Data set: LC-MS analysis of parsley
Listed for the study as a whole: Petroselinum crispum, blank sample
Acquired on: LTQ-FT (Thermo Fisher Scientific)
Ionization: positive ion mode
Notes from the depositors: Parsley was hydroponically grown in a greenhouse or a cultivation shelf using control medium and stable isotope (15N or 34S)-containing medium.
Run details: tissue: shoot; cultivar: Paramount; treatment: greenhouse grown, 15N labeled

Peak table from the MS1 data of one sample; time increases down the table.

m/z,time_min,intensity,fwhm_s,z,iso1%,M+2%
321.0816,34.57,3.2e4,9,-,-,-
613.9255,34.57,2.4e4,23,-,-,-
437.1994,34.60,1.2e5,19,1,19,-
1076.3473,34.60,4.3e4,15,1,58,12
581.6218,34.60,3.2e4,9,-,-,-
526.2317,34.60,2.8e4,11,-,-,-
650.0474,34.64,2.9e4,13,-,-,-
496.2029,34.67,5.5e4,17,1,18,-
300.2018,34.67,5.0e4,17,1,15,-
558.2397,34.67,3.2e4,17,1,20,-
942.3468,34.67,2.6e4,16,1,48,-
374.2385,34.70,7.5e4,16,1,14,-
538.1769,34.70,3.1e4,27,1,23,-
183.0861,34.70,2.7e4,18,-,-,-
321.0818,34.77,5.1e4,20,1,15,-
581.6417,34.77,3.2e4,12,-,-,-
526.2478,34.77,3.1e4,8,-,-,-
650.0683,34.77,2.8e4,12,-,-,-
613.9526,34.77,2.4e4,12,-,-,-
506.1871,34.80,6.7e4,23,1,21,-
447.1499,34.80,5.0e4,23,1,20,-
832.3453,34.80,4.4e4,22,1,35,17
900.3721,34.80,3.7e4,16,1,46,23
785.2355,34.80,3.7e4,18,1,35,-
581.6193,34.80,3.0e4,27,-,-,-
677.1779,34.80,2.6e4,18,-,-,-
526.2341,34.80,2.6e4,12,-,-,-
485.2384,34.84,4.0e4,16,1,31,-
485.1059,34.84,3.2e4,25,1,25,-
183.0863,34.84,2.8e4,10,-,-,-
581.6023,34.87,2.9e4,14,-,-,-
526.2118,34.87,2.5e4,10,-,-,-
610.3284,34.90,2.7e4,17,1,27,-
627.1559,34.90,2.4e4,15,1,23,-
812.3554,34.93,9.5e4,12,1,34,-
394.2437,34.93,5.6e4,12,1,17,-
507.2075,34.93,4.5e4,17,1,21,-
714.3910,34.96,8.4e4,13,1,34,-
661.3433,34.96,5.6e4,10,1,32,-
704.2976,34.96,4.1e4,15,1,32,-
650.0410,34.96,2.5e4,20,-,-,-
480.2079,34.96,2.4e4,17,1,33,-
433.1705,35.00,9.0e4,19,1,18,-
483.2074,35.00,5.0e4,19,1,28,-
679.3539,35.00,4.9e4,11,1,37,-
522.2184,35.00,3.2e4,23,1,32,-
331.1752,35.00,3.1e4,13,-,-,-
803.2243,35.03,9.4e4,13,1,35,13
526.2194,35.03,3.0e4,17,-,-,-
415.1599,35.06,4.7e4,21,1,23,-
581.6088,35.06,3.1e4,17,-,-,-
364.1601,35.06,2.9e4,15,-,-,-
650.0297,35.06,2.6e4,19,-,-,-
533.2804,35.09,7.8e4,15,1,23,-
436.1814,35.09,4.3e4,13,1,16,-
495.2436,35.09,2.8e4,13,1,23,-
555.2625,35.09,2.4e4,13,1,32,-
512.2702,35.12,5.5e4,13,1,23,-
550.2943,35.12,3.4e4,15,1,38,-
183.0862,35.16,2.7e4,8,-,-,-
526.2078,35.19,2.5e4,14,-,-,-
650.0159,35.19,2.4e4,19,-,-,-
342.2121,35.22,1.1e5,15,1,16,-
297.1543,35.22,6.6e4,18,1,13,-
335.1102,35.22,5.6e4,14,1,14,10
483.2435,35.22,2.4e4,16,1,20,-
581.6406,35.25,2.4e4,10,-,-,-
388.2176,35.29,3.9e4,20,1,16,-
485.2593,35.29,2.8e4,18,1,28,-
581.5964,35.29,2.6e4,18,-,-,-
183.0859,35.29,2.5e4,58,-,-,-
698.2505,35.32,3.1e4,31,1,29,-
357.1597,35.35,6.3e4,18,1,16,-
527.2102,35.39,4.1e4,14,1,17,-
482.2597,35.39,2.7e4,12,1,19,-
521.2819,35.42,5.1e4,8,1,25,-
618.2029,35.42,4.7e4,24,1,38,-
534.3120,35.42,3.9e4,14,1,20,-
531.2073,35.42,2.9e4,15,1,21,-
566.2447,35.42,2.6e4,17,1,24,-
526.2396,35.45,3.0e4,26,-,-,-
581.6333,35.45,2.9e4,16,-,-,-
650.0573,35.45,2.5e4,24,-,-,-
325.1492,35.48,5.3e4,9,-,-,-
353.1959,35.51,8.0e4,14,1,18,8
493.2424,35.51,3.4e4,16,-,-,-
439.1996,35.51,2.8e4,13,-,-,-
642.2606,35.54,4.8e4,18,1,24,-
265.0918,35.54,3.6e4,14,1,9,-
736.2299,35.54,3.3e4,18,1,36,-
497.2747,35.54,2.5e4,12,1,28,-
427.2174,35.54,2.4e4,14,-,-,-
649.2916,35.58,7.0e4,14,1,22,-
443.1712,35.58,3.4e4,20,1,14,-
666.3182,35.58,2.9e4,14,1,30,-
581.6240,35.58,2.4e4,38,-,-,-
624.3441,35.61,3.4e4,14,1,25,-
581.6430,35.65,2.7e4,16,-,-,-
526.2502,35.65,2.6e4,29,-,-,-
542.2444,35.68,4.2e4,17,1,20,-
454.2282,35.72,5.0e4,17,1,19,-
536.1973,35.75,3.6e4,21,1,29,-
854.2563,35.75,3.0e4,27,1,36,-
436.1450,35.79,5.5e4,28,1,21,-
485.2592,35.79,3.4e4,15,1,27,-
382.1708,35.82,3.3e4,24,1,17,-
265.0918,35.82,2.9e4,15,-,-,-
536.1609,35.82,2.6e4,21,1,23,-
444.2075,35.86,8.2e4,24,1,18,-
558.2392,35.86,3.6e4,17,1,30,-
300.2016,35.86,2.5e4,17,1,14,-
580.1872,35.89,5.5e4,24,1,26,5
467.1547,35.93,5.0e4,21,1,25,-
443.1397,35.99,7.2e4,18,1,23,-
367.1317,35.99,3.3e4,22,1,11,-
524.2340,36.03,3.1e4,46,1,30,-
363.1204,36.03,2.5e4,13,1,24,-
476.1763,36.06,9.2e4,19,1,20,-
439.2175,36.06,3.5e4,15,1,18,-
382.2073,36.06,2.6e4,17,-,-,-
399.1650,36.09,8.2e4,17,1,22,-
434.2022,36.09,8.1e4,17,1,16,-
963.2773,36.09,3.9e4,13,1,47,19
183.0864,36.09,2.7e4,44,-,-,-
456.2441,36.09,2.5e4,13,-,-,-
418.2649,36.18,1.2e5,15,1,14,-
692.3344,36.21,8.9e4,13,1,26,-
312.1654,36.21,8.6e4,13,1,12,-
481.2259,36.21,8.3e4,16,1,20,-
507.2073,36.21,3.7e4,20,-,-,-
581.5986,36.21,3.6e4,7,-,-,-
526.2092,36.21,3.4e4,7,-,-,-
295.1025,36.21,3.3e4,15,-,-,-
613.9088,36.21,2.8e4,7,-,-,-
401.2382,36.21,2.4e4,13,-,-,-
690.6451,36.21,2.4e4,7,-,-,-
1381.2541,36.21,2.4e4,22,-,-,-
476.2464,36.24,2.5e4,13,-,-,-
381.1756,36.24,2.3e4,20,-,-,-
577.3072,36.27,5.0e4,13,1,33,-
621.3383,36.27,4.9e4,14,1,31,-
543.2703,36.27,4.5e4,14,1,35,-
502.2498,36.30,7.3e4,16,-,-,-
496.2392,36.30,6.5e4,23,1,20,-
615.2628,36.30,3.1e4,16,1,26,15
622.3650,36.30,3.0e4,16,1,35,-
581.6080,36.36,3.1e4,35,-,-,-
613.9153,36.36,2.3e4,12,-,-,-
526.2409,36.39,3.0e4,12,-,-,-
581.6322,36.39,3.0e4,12,-,-,-
613.9466,36.39,2.4e4,14,-,-,-
365.1571,36.42,7.3e4,16,1,14,9
485.2594,36.42,3.4e4,29,1,30,-
506.1872,36.45,2.7e4,42,1,23,-
540.2290,36.45,2.5e4,14,-,-,-
523.2025,36.47,6.2e4,14,1,21,-
650.0469,36.54,2.5e4,18,-,-,-
476.1764,36.57,6.7e4,22,1,20,-
183.0859,36.57,2.8e4,34,-,-,-
804.3294,36.60,7.6e4,13,1,42,10
581.6159,36.60,3.0e4,21,-,-,-
650.0370,36.60,2.9e4,11,-,-,-
526.2252,36.60,2.9e4,17,-,-,-
474.2183,36.60,2.8e4,21,1,18,-
613.9252,36.60,2.5e4,15,-,-,-
802.2774,36.63,4.7e4,15,1,38,-
389.2170,36.63,2.6e4,15,-,-,-
526.2499,36.66,5.1e4,19,1,21,-
724.3029,36.66,3.8e4,28,1,37,-
707.2766,36.66,2.9e4,14,1,33,-
501.2366,36.70,1.0e5,14,1,17,-
541.2291,36.70,7.6e4,12,1,19,-
483.2261,36.70,5.2e4,10,1,27,-
521.2598,36.70,3.1e4,14,1,24,-
581.6000,36.70,3.0e4,14,-,-,-
346.1379,36.70,2.6e4,22,1,14,-
344.1276,36.70,2.5e4,8,-,-,-
613.9122,36.70,2.5e4,12,-,-,-
418.2285,36.70,2.4e4,19,-,-,-
1032.2213,36.73,3.6e4,21,1,62,24
432.2441,36.73,2.8e4,17,-,-,-
706.1202,36.73,2.8e4,26,-,-,-
386.1446,36.76,1.0e5,21,1,17,-
327.1075,36.76,5.6e4,21,1,15,-
365.0633,36.76,4.2e4,19,-,-,-
526.2349,36.76,3.2e4,10,-,-,-
815.2610,36.76,2.9e4,13,1,47,-
613.9379,36.76,2.5e4,11,-,-,-
578.3388,36.76,2.4e4,13,-,-,-
489.1606,36.80,7.9e4,17,-,-,-
491.1550,36.80,6.6e4,19,1,24,-
788.2982,36.80,4.2e4,15,1,40,-
345.1310,36.80,4.2e4,22,-,-,-
653.2079,36.80,3.6e4,13,1,21,-
581.6299,36.80,3.4e4,13,-,-,-
372.1654,36.80,3.4e4,21,-,-,-
650.0553,36.80,2.9e4,13,-,-,-
478.1756,36.80,2.5e4,9,-,-,-
502.2498,36.83,7.8e4,17,1,22,-
828.3501,36.83,3.8e4,15,1,37,-
487.1977,36.86,5.7e4,16,1,17,-
365.0634,36.89,3.6e4,7,-,-,-
650.0728,36.91,2.7e4,14,-,-,-
371.2067,36.91,2.7e4,11,1,27,-
613.9587,36.91,2.6e4,16,-,-,-
684.3440,36.91,2.5e4,11,1,42,-
631.1985,36.91,2.5e4,12,-,-,-
735.2760,36.91,2.5e4,10,1,39,-
581.6453,36.94,3.4e4,24,-,-,-
379.1366,37.00,1.2e5,17,1,16,9
506.2132,37.00,1.0e5,15,1,25,-
363.1625,37.00,3.6e4,18,-,-,-
581.6168,37.00,3.0e4,15,-,-,-
526.2256,37.00,2.7e4,17,-,-,-
613.9281,37.00,2.4e4,12,-,-,-
641.1535,37.03,1.1e5,15,1,37,7
1281.3368,37.03,7.8e4,11,1,60,26
773.2143,37.03,3.0e4,17,1,42,-
641.1900,37.03,2.8e4,13,1,28,-
516.2290,37.07,3.4e4,15,1,22,-
859.2142,37.10,7.0e4,12,1,39,13
849.3521,37.10,6.3e4,13,1,34,11
439.2176,37.10,2.9e4,15,1,24,-
727.2089,37.13,3.1e4,13,1,40,-
526.2099,37.13,2.5e4,11,-,-,-
512.2701,37.13,2.3e4,10,-,-,-
498.2549,37.20,3.1e4,13,-,-,-
452.2129,37.22,4.5e4,25,1,22,-
526.2045,37.22,2.6e4,5,-,-,-
536.1976,37.22,2.5e4,38,-,-,-
613.9059,37.22,2.4e4,13,-,-,-
650.0166,37.22,2.4e4,15,-,-,-
183.0863,37.29,3.3e4,76,-,-,-
581.6300,37.29,3.1e4,36,-,-,-
526.2377,37.29,3.0e4,34,-,-,-
613.9426,37.29,2.7e4,30,-,-,-
1381.3721,37.29,2.6e4,12,1,83,34
595.1271,37.29,2.6e4,8,-,-,-
666.3915,37.29,2.5e4,13,1,27,-
1189.3266,37.32,6.1e4,12,1,52,20
659.2893,37.32,4.4e4,13,1,22,-
621.3334,37.32,4.0e4,12,1,43,-
465.2334,37.32,3.0e4,17,1,23,-
550.2136,37.36,8.6e4,21,1,25,-
533.1870,37.36,6.3e4,19,1,26,-
595.1306,37.36,3.2e4,13,1,53,9
485.1905,37.39,3.0e4,12,-,-,-
433.1706,37.42,1.2e5,21,1,21,-
355.1025,37.42,4.2e4,19,1,19,-
757.1986,37.45,4.9e4,13,1,45,-
445.2645,37.45,2.7e4,13,-,-,-
444.1866,37.48,5.2e4,15,1,26,-
912.4092,37.48,3.0e4,19,1,49,-
415.1599,37.48,2.8e4,19,1,18,-
650.0648,37.48,2.4e4,18,-,-,-
697.1620,37.51,1.1e5,15,1,31,8
368.1553,37.51,2.6e4,19,1,17,-
545.1719,37.54,6.1e4,15,1,26,-
503.2491,37.57,7.2e4,13,1,29,-
439.2176,37.57,4.4e4,14,1,18,-
445.2070,37.57,3.3e4,35,1,21,-
942.4559,37.57,2.8e4,20,1,54,-
526.2429,37.57,2.6e4,39,-,-,-
341.2171,37.60,1.0e5,14,1,14,-
371.2066,37.60,5.6e4,14,1,16,-
525.2522,37.60,4.8e4,14,-,-,-
370.2073,37.60,4.2e4,18,-,-,-
327.2013,37.60,2.4e4,11,-,-,-
344.2279,37.63,1.0e5,14,1,13,-
343.1752,37.63,5.5e4,14,1,19,-
684.3444,37.63,4.0e4,12,1,28,-
581.6381,37.63,3.0e4,30,-,-,-
283.1541,37.63,2.9e4,41,-,-,-
389.2171,37.72,9.0e4,16,1,23,-
545.2630,37.72,3.6e4,13,-,-,-
526.2517,37.72,3.5e4,22,-,-,-
650.0728,37.72,3.0e4,18,-,-,-
613.9593,37.72,3.0e4,24,-,-,-
485.2232,37.72,2.8e4,16,1,29,-
295.1023,37.72,2.5e4,26,-,-,-
585.2554,37.72,2.4e4,11,-,-,-
690.7010,37.72,2.4e4,18,-,-,-
601.2296,37.75,1.0e5,11,1,18,10
882.3975,37.75,5.5e4,16,1,39,-
454.2285,37.75,3.5e4,14,1,24,-
580.2856,37.75,3.1e4,13,1,31,-
608.3313,37.78,8.5e4,11,1,23,-
527.2522,37.78,4.6e4,13,1,34,-
858.2245,37.78,2.6e4,13,-,-,-
801.2249,37.81,1.2e5,11,1,41,12
209.1537,37.81,2.7e4,15,-,-,-
940.4401,37.84,1.2e5,15,1,49,21
295.1023,37.84,5.4e4,7,1,19,-
521.2599,37.84,4.6e4,27,1,30,-
393.2097,37.84,3.7e4,11,-,-,-
409.1836,37.87,1.1e5,15,1,14,-
535.2027,37.87,1.0e5,13,1,22,-
265.0919,37.87,9.6e4,13,1,13,-
667.2452,37.87,6.3e4,11,1,36,-
673.2711,37.87,5.5e4,11,1,33,-
552.2292,37.87,5.1e4,11,1,22,-
427.1449,37.87,3.9e4,11,-,-,-
805.3140,37.87,3.5e4,15,1,44,-
388.2481,37.87,3.0e4,17,-,-,-
799.2881,37.87,2.8e4,13,-,-,-
462.1973,37.91,5.7e4,17,1,23,-
448.2181,37.91,5.1e4,11,1,18,-
403.1601,37.91,3.7e4,15,1,30,-
581.6460,37.91,3.7e4,22,-,-,-
776.2985,37.91,3.0e4,17,1,41,-
565.2134,37.91,2.5e4,15,-,-,-
1381.3482,37.91,2.4e4,20,-,-,-
441.1159,37.94,4.6e4,19,-,-,-
434.2022,37.94,2.9e4,11,-,-,-
374.1447,37.94,2.9e4,19,-,-,-
483.2803,37.97,6.3e4,13,1,24,-
615.2503,37.97,2.8e4,15,-,-,-
736.7221,37.97,2.4e4,13,-,-,-
526.2364,38.00,3.2e4,9,-,-,-
613.9408,38.00,3.1e4,19,-,-,-
183.0862,38.00,2.9e4,73,-,-,-
1116.3437,38.00,2.7e4,11,-,-,-
690.6763,38.00,2.6e4,9,-,-,-
492.2476,38.00,2.5e4,15,-,-,-
717.2561,38.03,5.1e4,13,1,40,-
884.4138,38.03,4.1e4,15,1,45,-
434.2024,38.03,3.7e4,10,1,19,-
425.1740,38.03,2.7e4,19,1,32,-
531.2241,38.06,4.8e4,17,1,32,-
1053.2695,38.06,3.9e4,10,1,39,-
1393.3182,38.06,3.2e4,11,1,64,30
821.3399,38.09,7.0e4,12,-,-,-
465.2335,38.09,6.0e4,25,1,25,-
354.1759,38.09,4.2e4,19,-,-,-
581.6055,38.09,3.3e4,13,-,-,-
526.2177,38.09,3.3e4,13,-,-,-
650.0284,38.09,3.2e4,12,-,-,-
613.9171,38.09,2.9e4,10,-,-,-
480.4619,38.09,2.5e4,13,-,-,-
315.1028,38.13,5.7e4,14,1,19,-
875.3514,38.13,4.3e4,12,1,39,-
518.2448,38.13,4.1e4,16,1,15,18
797.3403,38.16,4.0e4,12,1,44,-
581.6314,38.16,3.7e4,29,-,-,-
333.1909,38.16,3.5e4,23,-,-,-
650.0584,38.16,3.2e4,29,-,-,-
315.1803,38.16,3.1e4,16,1,18,-
613.9441,38.16,2.9e4,36,-,-,-
690.6867,38.16,2.6e4,18,-,-,-
480.4813,38.16,2.6e4,38,-,-,-
447.2227,38.19,7.4e4,14,1,21,-
425.0926,38.19,3.5e4,23,1,17,-
650.0478,38.19,3.2e4,36,-,-,-
573.2755,38.19,2.9e4,14,1,35,-
578.2480,38.23,5.8e4,16,1,29,-
526.2491,38.23,3.8e4,23,-,-,-
644.2190,38.23,3.3e4,14,1,24,-
581.6393,38.23,3.3e4,8,-,-,-
881.4596,38.23,2.6e4,10,1,34,-
613.9522,38.23,2.4e4,8,-,-,-
627.1925,38.26,5.1e4,16,1,31,-
478.1921,38.29,1.0e5,16,1,21,-
528.1926,38.29,5.4e4,21,1,23,-
611.1610,38.29,5.0e4,11,1,24,-
454.2284,38.29,4.9e4,15,1,18,-
673.2838,38.29,3.3e4,12,1,38,-
526.2309,38.29,2.8e4,19,-,-,-
371.2065,38.32,1.2e5,13,1,21,-
510.2184,38.32,2.9e4,13,-,-,-
552.5377,38.32,2.3e4,41,-,-,-
331.1969,38.39,2.6e4,11,-,-,-
348.2018,38.42,5.1e4,19,-,-,-
456.2078,38.42,3.6e4,11,1,18,-
358.2257,38.45,1.1e5,15,1,18,-
295.1573,38.45,8.9e4,15,1,13,-
561.2182,38.45,3.3e4,25,-,-,-
423.1630,38.47,9.2e4,19,1,22,8
581.6355,38.47,3.4e4,17,-,-,-
407.1889,38.47,2.9e4,19,-,-,-
462.1610,38.47,2.8e4,21,-,-,-
526.2244,38.51,3.7e4,41,-,-,-
1453.3405,38.54,8.0e4,11,1,68,33
563.2867,38.54,3.9e4,11,-,-,-
526.2432,38.54,3.2e4,15,-,-,-
480.4835,38.54,2.3e4,15,-,-,-
417.1758,38.57,3.5e4,17,1,29,-
427.1237,38.57,3.5e4,22,-,-,-
489.2909,38.57,2.7e4,12,1,25,-
521.1905,38.57,2.7e4,15,1,20,-
1247.3688,38.57,2.5e4,13,1,73,40
183.0862,38.60,2.8e4,48,-,-,-
348.2019,38.64,5.2e4,28,1,20,-
581.6062,38.64,3.0e4,17,-,-,-
526.2163,38.64,2.8e4,16,-,-,-
650.0281,38.64,2.6e4,15,-,-,-
554.2450,38.67,2.4e4,20,1,29,-
484.2757,38.70,8.0e4,13,1,21,-
309.1909,38.70,8.0e4,13,1,11,-
209.1537,38.70,4.0e4,11,1,18,-
741.2036,38.70,3.9e4,13,1,44,-
